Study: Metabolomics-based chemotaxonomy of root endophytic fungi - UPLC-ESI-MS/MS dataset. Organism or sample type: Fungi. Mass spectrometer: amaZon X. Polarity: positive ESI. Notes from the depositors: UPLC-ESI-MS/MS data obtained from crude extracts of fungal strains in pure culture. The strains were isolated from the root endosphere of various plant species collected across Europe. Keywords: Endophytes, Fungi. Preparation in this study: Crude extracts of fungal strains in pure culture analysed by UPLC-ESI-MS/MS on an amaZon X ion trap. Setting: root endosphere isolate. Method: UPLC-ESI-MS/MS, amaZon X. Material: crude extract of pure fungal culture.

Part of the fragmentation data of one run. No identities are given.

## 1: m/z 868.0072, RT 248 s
412.0884 (3), 720.3887 (10), 721.3522 (14), 721.5930 (2), 722.4044 (11), 723.3417 (4), 850.4882 (33), 850.7205 (2), 851.2794 (5), 851.5159 (11), 852.4364 (3), 866.4705 (100)

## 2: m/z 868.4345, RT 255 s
396.1289 (3), 704.3431 (4), 722.4152 (12), 723.2809 (3), 724.3982 (3), 850.4820 (100), 850.7193 (13), 851.5024 (44), 851.8125 (3), 852.3768 (22), 852.5894 (5), 866.4046 (13), 866.5543 (6)

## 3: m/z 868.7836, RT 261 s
368.1472 (2), 432.9905 (4), 443.8968 (3), 495.7406 (6), 513.8026 (3), 568.4909 (4), 583.8376 (4), 609.9282 (5), 610.5396 (2), 611.8345 (9), 613.0216 (3), 614.9289 (2), 631.0527 (3), 704.2712 (2), 705.4724 (3), 706.3663 (4), 721.2559 (3), 722.4136 (13), 723.3708 (5), 724.4557 (5), 831.9552 (6), 849.5106 (2), 850.4902 (100), 850.7326 (3), 851.0248 (2), 851.4551 (41), 851.7521 (7), 852.1503 (4), 852.4798 (24), 852.7016 (4), 853.4593 (17)

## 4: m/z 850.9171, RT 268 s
365.2055 (5), 378.0250 (7), 379.0843 (4), 391.3419 (6), 393.7094 (5), 394.1158 (4), 396.0557 (28), 396.3347 (2), 397.0598 (6), 489.1167 (4), 528.5845 (6), 558.2719 (5), 559.1465 (4), 598.9908 (4), 630.9910 (3), 670.2407 (3), 671.0146 (4), 704.3857 (100), 705.3664 (64), 705.5551 (14), 706.3032 (9), 706.5718 (4), 707.3823 (5), 758.9597 (3), 812.9280 (2), 832.2095 (4)

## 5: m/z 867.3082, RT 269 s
284.0222 (5), 394.1179 (6), 394.9916 (4), 396.2303 (6), 397.1482 (2), 412.0540 (5), 412.3085 (7), 414.1439 (41), 415.1133 (13), 427.9280 (3), 576.2419 (6), 578.3345 (3), 609.9590 (2), 668.2252 (2), 685.2719 (2), 720.4368 (15), 720.8992 (2), 721.2322 (6), 721.5021 (8), 722.3570 (93), 722.5521 (17), 723.4025 (54), 723.7570 (3), 724.4255 (3), 757.1155 (4), 804.1202 (5), 833.1778 (3), 836.3353 (2), 847.3658 (2), 848.4667 (6), 850.4833 (100), 850.7347 (11), 851.3855 (45), 851.5561 (11), 851.6949 (3), 865.4625 (9)

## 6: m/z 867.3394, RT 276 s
378.1376 (5), 380.0128 (6), 381.0674 (3), 394.1169 (3), 394.9503 (3), 396.0307 (5), 412.1339 (30), 413.0309 (6), 413.2115 (3), 414.1677 (20), 415.0018 (5), 415.2735 (3), 576.3888 (2), 579.1155 (2), 595.0714 (2), 597.9596 (4), 669.1525 (3), 693.9904 (2), 704.2791 (4), 705.3566 (3), 720.3663 (61), 720.5526 (4), 721.3289 (47), 721.5219 (13), 722.3796 (100), 722.6843 (3), 723.3941 (21), 723.5295 (3), 724.2899 (3), 791.9473 (3), 829.0535 (3), 848.2671 (7), 850.4396 (69), 850.6505 (17), 851.4220 (37), 865.4758 (3)

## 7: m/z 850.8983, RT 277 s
309.9277 (32), 366.1471 (98), 374.9281 (63), 397.1456 (16), 398.0842 (44), 436.8657 (19), 441.1155 (60), 542.0847 (47), 558.8361 (25), 577.2385 (11), 577.8031 (100), 593.8655 (46), 620.5533 (80), 643.9282 (15), 650.9907 (68), 671.0599 (14), 704.2971 (21), 705.4062 (91), 707.2716 (45), 715.1465 (34), 722.6453 (40), 727.2417 (31), 752.0270 (20), 763.9581 (14), 767.0530 (20), 770.1190 (35), 770.3792 (15), 787.5838 (13), 802.0217 (60), 804.3958 (15), 805.0522 (15), 813.9914 (52), 814.3072 (34), 815.5560 (30), 832.2084 (13), 834.3013 (13)

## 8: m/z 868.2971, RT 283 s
378.1390 (60), 379.1882 (11), 396.1623 (9), 396.4498 (3), 413.1408 (3), 414.1379 (29), 415.0683 (5), 416.1246 (3), 576.2473 (3), 578.3496 (2), 704.3779 (4), 722.3934 (100), 722.6424 (6), 723.3560 (51), 724.3404 (16), 724.5758 (5), 850.4507 (45), 851.4459 (27), 852.3895 (5), 866.4672 (38)

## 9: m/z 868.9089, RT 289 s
396.1025 (4), 414.1576 (3), 415.1871 (2), 722.4111 (14), 723.3783 (10), 724.3467 (8), 725.3697 (3), 850.4953 (100), 850.6898 (9), 851.4908 (54), 851.7757 (3), 852.4957 (17), 866.4647 (6)

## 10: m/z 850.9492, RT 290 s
364.1693 (3), 366.1467 (3), 378.1470 (3), 379.0218 (2), 396.1039 (16), 397.1146 (10), 398.0845 (2), 428.9904 (2), 429.9882 (2), 473.7436 (3), 561.3344 (3), 661.9593 (3), 704.3265 (100), 704.7720 (3), 705.3867 (48), 706.3926 (33), 707.2383 (3), 707.5267 (3), 813.3041 (3), 831.4599 (10), 833.1150 (2)

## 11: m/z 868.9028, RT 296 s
380.1490 (2), 396.2095 (3), 398.1501 (14), 399.1453 (7), 399.3701 (2), 414.1808 (3), 706.4211 (22), 707.4565 (16), 708.3813 (4), 722.4307 (27), 723.3974 (19), 724.4319 (4), 850.5259 (100), 850.7273 (9), 851.4683 (52), 851.6679 (2), 852.4377 (14), 852.6337 (2), 866.5057 (11), 866.8340 (3)

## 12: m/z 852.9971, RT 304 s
380.1156 (2), 398.1570 (26), 399.0994 (14), 400.1699 (6), 560.2277 (5), 561.2230 (3), 706.4437 (100), 707.4160 (83), 707.8538 (4), 708.3622 (24), 708.5978 (11)

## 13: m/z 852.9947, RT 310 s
380.2056 (3), 398.1638 (32), 399.1507 (10), 562.3577 (2), 706.4326 (100), 706.6559 (11), 707.4308 (85), 708.4194 (21), 709.3832 (3)

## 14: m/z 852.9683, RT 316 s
380.1593 (4), 381.1986 (2), 398.1222 (27), 399.1780 (11), 400.2002 (3), 706.4075 (100), 707.4080 (87), 708.3439 (21), 709.4533 (4), 850.5502 (6)

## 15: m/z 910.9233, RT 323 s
346.0533 (11), 377.0213 (6), 377.9908 (6), 398.1956 (100), 399.1468 (12), 411.0529 (11), 537.0240 (7), 615.5848 (9), 626.0851 (9), 626.8038 (6), 653.4904 (9), 673.2880 (7), 685.9915 (10), 704.5216 (12), 706.4323 (22), 708.9603 (7), 712.0532 (13), 723.7106 (9), 728.8660 (10), 729.0888 (22), 732.8657 (27), 764.4528 (96), 765.3590 (91), 765.5906 (17), 766.3405 (69), 767.5222 (14), 778.8664 (13), 825.0533 (17), 834.3659 (7), 847.8034 (11), 850.4277 (11), 851.4486 (21), 880.4520 (20), 891.1877 (14), 892.4110 (7), 895.3977 (7)

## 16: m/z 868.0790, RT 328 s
394.1780 (2), 396.1477 (2), 706.3638 (5), 720.4517 (12), 721.4410 (9), 722.4318 (15), 723.4198 (9), 836.4968 (20), 837.4142 (10), 838.4877 (2), 850.4963 (33), 851.4850 (22), 852.3966 (6), 866.4973 (100)

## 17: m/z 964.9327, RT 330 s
706.4133 (13), 707.5069 (3), 764.3512 (2), 765.4205 (3), 850.5319 (100), 850.8668 (3), 851.4756 (58), 851.7835 (3), 852.4768 (28), 853.4351 (6)

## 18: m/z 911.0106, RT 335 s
380.1963 (7), 381.1813 (4), 398.2258 (39), 399.1787 (20), 425.9233 (4), 429.8910 (21), 504.9176 (8), 602.2951 (6), 603.2839 (5), 689.5052 (4), 748.4700 (100), 749.4258 (70), 750.4462 (25), 751.3966 (4), 764.4528 (78), 764.6043 (7), 765.4581 (88), 766.4495 (31), 767.4611 (4), 850.4990 (52), 851.5391 (33), 852.4966 (16), 853.4450 (5)

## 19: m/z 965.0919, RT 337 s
380.1730 (4), 398.1662 (4), 481.0879 (2), 481.9980 (2), 706.4115 (14), 707.3546 (5), 818.5806 (3), 819.4346 (4), 850.4806 (100), 850.7476 (7), 851.4802 (50), 852.4580 (25), 853.4524 (8), 854.5360 (2), 920.6008 (4), 922.5682 (2)

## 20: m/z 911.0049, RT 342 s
380.2030 (10), 381.1769 (7), 398.1702 (4), 440.2435 (2), 586.3942 (7), 587.2797 (4), 672.3665 (11), 673.3946 (11), 674.5073 (4), 748.3804 (4), 749.4968 (7), 764.4598 (95), 765.4346 (100), 766.4117 (26), 766.5716 (7), 767.5105 (11), 834.5075 (34), 835.5007 (35), 836.5177 (9), 908.5673 (3), 911.0132 (5)

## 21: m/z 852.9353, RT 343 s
380.0453 (3), 382.0540 (2), 398.1256 (23), 399.0989 (11), 560.2850 (6), 562.3602 (2), 706.4261 (100), 707.4271 (81), 708.3027 (17), 708.5306 (3), 773.7725 (3), 777.3347 (2), 789.1844 (3), 805.2416 (3), 807.1627 (3)

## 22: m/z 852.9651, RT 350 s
398.1743 (25), 399.1982 (11), 407.4911 (2), 540.6180 (2), 560.2101 (6), 646.9595 (2), 655.6566 (2), 689.9024 (2), 706.4231 (100), 707.3837 (67), 707.5482 (7), 707.7367 (5), 708.2936 (13), 708.5621 (7), 709.3286 (2), 800.6768 (4), 809.9598 (2), 816.2567 (2)

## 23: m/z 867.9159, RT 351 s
270.0221 (27), 347.0841 (24), 380.0218 (43), 399.0256 (42), 449.7095 (43), 524.8654 (21), 613.1155 (21), 613.8029 (72), 656.1155 (28), 676.3660 (25), 680.0845 (23), 684.1781 (64), 689.1829 (26), 701.7684 (21), 704.1160 (21), 705.2149 (21), 706.4160 (57), 722.4255 (100), 723.6828 (27), 734.3427 (29), 756.0847 (25), 759.0216 (27), 780.7407 (44), 782.5220 (30), 806.1471 (26), 820.9903 (35), 822.8370 (44), 825.2541 (36), 830.3346 (22), 832.1467 (29), 836.8660 (28), 837.3342 (20), 840.1797 (20), 847.8073 (50), 849.1484 (37), 851.4318 (31)

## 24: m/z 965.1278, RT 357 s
704.4490 (2), 706.3821 (4), 818.5696 (4), 850.5377 (100), 850.7968 (12), 851.4567 (61), 851.7614 (4), 852.4595 (26), 853.4786 (9)

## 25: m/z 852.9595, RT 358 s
356.7719 (5), 380.0660 (4), 398.1617 (19), 399.1348 (9), 400.3375 (2), 405.8658 (2), 423.9592 (2), 455.0217 (3), 560.1810 (3), 633.1996 (2), 706.3812 (100), 707.4050 (64), 708.3993 (13), 708.6155 (4), 709.3458 (7), 717.0910 (4), 726.0847 (2), 732.1480 (2), 768.0216 (3), 833.2253 (4), 834.4875 (3)

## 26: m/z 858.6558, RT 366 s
260.9278 (16), 289.9904 (15), 373.9547 (5), 398.0282 (100), 398.2519 (15), 399.2033 (16), 418.7717 (14), 426.0851 (16), 431.8980 (7), 437.8347 (9), 446.8657 (19), 469.0843 (12), 478.8014 (4), 512.8347 (20), 523.8959 (8), 550.0214 (11), 632.8340 (34), 638.8933 (20), 643.4575 (6), 664.2403 (6), 708.0230 (5), 716.0499 (4), 734.2164 (24), 748.8032 (19), 784.2720 (8), 787.9295 (6), 797.1876 (22), 799.5823 (6), 800.3973 (8), 805.3348 (4), 822.1478 (20), 839.3033 (23), 839.8809 (8), 840.3676 (5), 841.0239 (57), 841.4928 (20)

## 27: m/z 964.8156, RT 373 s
398.1287 (4), 543.9898 (4), 622.3033 (2), 687.3032 (2), 704.4273 (3), 706.3766 (12), 707.4180 (16), 708.4044 (8), 709.4182 (2), 729.9927 (3), 753.7099 (3), 776.4019 (3), 777.3792 (5), 780.0846 (2), 798.7188 (3), 818.4473 (12), 819.4687 (8), 825.0530 (2), 850.4830 (100), 851.4639 (64), 852.4702 (34), 853.5035 (6), 911.1478 (2), 915.3970 (3), 917.0851 (4), 920.5518 (3), 934.7211 (2), 945.1415 (2)

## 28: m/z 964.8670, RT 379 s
426.0967 (2), 704.3513 (6), 705.3649 (3), 706.4283 (4), 818.4794 (13), 819.5373 (10), 820.5289 (3), 850.5021 (100), 851.4887 (61), 852.4313 (36), 853.4180 (4), 853.6447 (2), 905.3349 (3), 920.5394 (6), 921.5674 (6)

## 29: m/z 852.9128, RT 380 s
302.1153 (4), 354.1468 (6), 370.9594 (5), 380.2538 (4), 381.2461 (12), 398.0557 (31), 399.1391 (14), 400.8759 (5), 443.1154 (4), 443.8343 (4), 462.0535 (7), 505.1781 (4), 506.1833 (5), 515.8032 (6), 539.2658 (9), 571.1812 (5), 574.0458 (8), 590.0526 (4), 612.1814 (6), 614.1025 (16), 630.9904 (5), 640.0847 (4), 690.0842 (5), 705.4604 (7), 706.3630 (84), 707.4209 (100), 708.0552 (5), 708.3445 (27), 724.6470 (10), 738.9286 (6), 749.8672 (6), 777.1782 (4), 793.9911 (6), 804.9912 (4), 816.4274 (5), 834.4300 (4)

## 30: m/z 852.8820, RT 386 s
340.8347 (7), 366.9907 (5), 369.8344 (11), 380.1784 (8), 398.0134 (25), 398.9790 (8), 408.7091 (5), 494.8970 (6), 507.1412 (8), 560.3033 (6), 562.2723 (7), 568.7483 (14), 573.9910 (13), 596.1487 (8), 600.0842 (11), 613.9581 (11), 694.0219 (7), 702.2431 (14), 706.3807 (100), 707.3759 (90), 708.3704 (21), 721.2725 (5), 739.6477 (5), 752.3988 (37), 753.3008 (14), 767.1047 (6), 781.2418 (8), 802.1171 (8), 808.3080 (9), 815.2711 (6), 816.2402 (8), 818.2328 (10), 819.1210 (8), 834.6521 (6), 835.2282 (10), 835.9591 (15)

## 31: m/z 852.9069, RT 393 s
242.9593 (4), 347.9594 (5), 368.0220 (10), 380.2094 (6), 398.1718 (12), 434.8344 (5), 450.2720 (5), 485.7411 (5), 505.2407 (4), 515.9278 (4), 526.2404 (3), 526.8442 (3), 595.0530 (8), 609.8341 (7), 635.6473 (3), 676.0840 (5), 684.0840 (4), 699.9931 (9), 706.3942 (100), 707.4179 (95), 708.1785 (5), 708.3738 (3), 708.6831 (4), 709.4271 (4), 712.5217 (3), 714.2728 (4), 735.3973 (4), 742.0222 (4), 755.1780 (6), 765.0692 (6), 777.3034 (3), 781.8969 (7), 790.9614 (5), 818.2719 (4), 834.4706 (13), 836.3635 (10)

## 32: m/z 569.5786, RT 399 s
353.0085 (17), 354.0248 (2), 354.9791 (2), 439.0371 (4), 509.1425 (100), 510.1624 (34), 511.1703 (6)

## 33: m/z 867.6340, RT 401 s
274.8969 (6), 280.9449 (9), 292.9136 (10), 297.2138 (12), 318.0085 (15), 319.2045 (8), 354.7718 (13), 364.8967 (7), 377.0536 (11), 378.1833 (9), 380.1157 (8), 393.1748 (7), 395.0414 (42), 413.0529 (24), 541.1058 (8), 559.1471 (7), 568.1153 (6), 585.1155 (7), 586.2416 (15), 599.9188 (28), 601.2985 (15), 611.1786 (15), 627.2722 (8), 721.3654 (8), 722.4401 (8), 783.5221 (7), 808.5532 (8), 809.3463 (10), 814.3342 (7), 831.5268 (7), 832.3651 (9), 835.3593 (9), 848.1705 (9), 849.4494 (100), 850.4128 (89), 850.5577 (11)

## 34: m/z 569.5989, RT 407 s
336.2092 (8), 353.0786 (28), 509.1468 (90), 510.0903 (100), 511.0585 (7), 511.9276 (10), 550.9283 (10), 552.1466 (9)

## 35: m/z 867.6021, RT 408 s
251.0215 (17), 274.8339 (11), 278.7719 (16), 322.7407 (13), 328.9900 (11), 337.0532 (10), 368.3031 (27), 394.1780 (13), 395.0479 (14), 413.0554 (31), 447.8075 (24), 448.7886 (26), 449.8748 (13), 463.9902 (10), 471.9352 (18), 541.1564 (12), 553.7406 (9), 575.4749 (29), 576.1520 (40), 585.0217 (16), 613.1782 (16), 623.9280 (16), 634.1821 (16), 703.3817 (15), 706.2776 (32), 706.4473 (32), 778.9279 (10), 785.4601 (10), 809.1174 (22), 820.9276 (10), 825.3034 (24), 832.5561 (11), 849.3992 (100), 849.9304 (12), 850.4756 (63), 858.1295 (20)

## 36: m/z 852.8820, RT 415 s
276.0221 (5), 392.9596 (9), 398.1452 (6), 399.1038 (5), 400.1154 (10), 406.9285 (4), 436.0217 (5), 506.0527 (5), 523.0549 (5), 529.9598 (5), 530.9954 (8), 532.9639 (9), 561.3009 (5), 578.9916 (5), 596.0539 (5), 599.1473 (7), 603.2101 (6), 628.0843 (6), 629.0220 (14), 638.3350 (5), 682.3967 (7), 696.0193 (5), 706.4220 (100), 707.3234 (74), 708.3810 (43), 710.0845 (7), 717.9192 (5), 763.2427 (6), 769.2827 (12), 785.0313 (9), 790.8604 (6), 792.4274 (6), 794.4278 (7), 817.1523 (5), 821.0302 (6), 835.4283 (21)

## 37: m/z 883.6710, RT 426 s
266.9593 (5), 308.8522 (3), 333.2320 (2), 374.9904 (2), 381.0412 (5), 393.0523 (6), 394.0844 (4), 406.9441 (5), 411.0286 (17), 411.9782 (6), 412.2125 (2), 413.0566 (4), 413.4087 (5), 429.0677 (100), 430.0800 (21), 454.1767 (3), 485.1475 (3), 573.2697 (3), 582.2100 (5), 588.3969 (2), 590.9247 (7), 591.1996 (28), 592.1042 (8), 619.1923 (3), 622.9534 (4), 623.2452 (4), 627.1456 (6), 644.9937 (6), 693.0551 (2), 712.8978 (3), 737.3924 (13), 769.2719 (2), 864.3004 (11), 864.5554 (4), 865.2374 (4), 866.1432 (3)

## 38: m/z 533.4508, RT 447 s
301.1466 (2), 320.0092 (6), 333.8842 (5), 336.7715 (2), 350.7903 (6), 386.1165 (9), 387.0758 (34), 388.0396 (8), 389.0845 (2), 405.0587 (50), 405.4281 (3), 406.0348 (18), 406.2804 (9), 407.0415 (4), 422.0529 (2), 472.0712 (4), 487.1827 (4), 488.1340 (100), 489.0628 (17), 489.2390 (6), 505.0868 (2), 516.1467 (61), 517.2379 (20)

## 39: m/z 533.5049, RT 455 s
151.9541 (7), 274.8033 (31), 300.9792 (2), 305.9589 (15), 319.1776 (22), 321.8343 (50), 386.1732 (47), 387.0307 (70), 388.1112 (6), 405.0060 (100), 406.1624 (46), 412.1761 (3), 488.0355 (49), 488.2563 (19), 490.1467 (20), 504.0511 (11), 506.0929 (26), 516.1151 (39), 517.0839 (7)

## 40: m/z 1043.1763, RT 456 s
374.9905 (37), 451.1472 (23), 533.1896 (100), 559.9288 (13), 567.0222 (12), 580.0894 (25), 602.1165 (21), 635.2091 (12), 637.2407 (18), 640.9938 (30), 689.0848 (16), 704.2098 (16), 730.2722 (30), 733.2132 (12), 742.0854 (15), 744.3353 (14), 758.9598 (14), 763.2097 (18), 787.3972 (19), 822.7722 (30), 840.0536 (15), 871.1474 (21), 878.3464 (13), 895.3356 (14), 922.8868 (30), 944.2993 (15), 959.0233 (16), 962.2715 (24), 980.0571 (12), 984.7096 (16), 996.4822 (20), 1003.5220 (25), 1005.4282 (13), 1006.6464 (20), 1012.5043 (20), 1023.6348 (25)
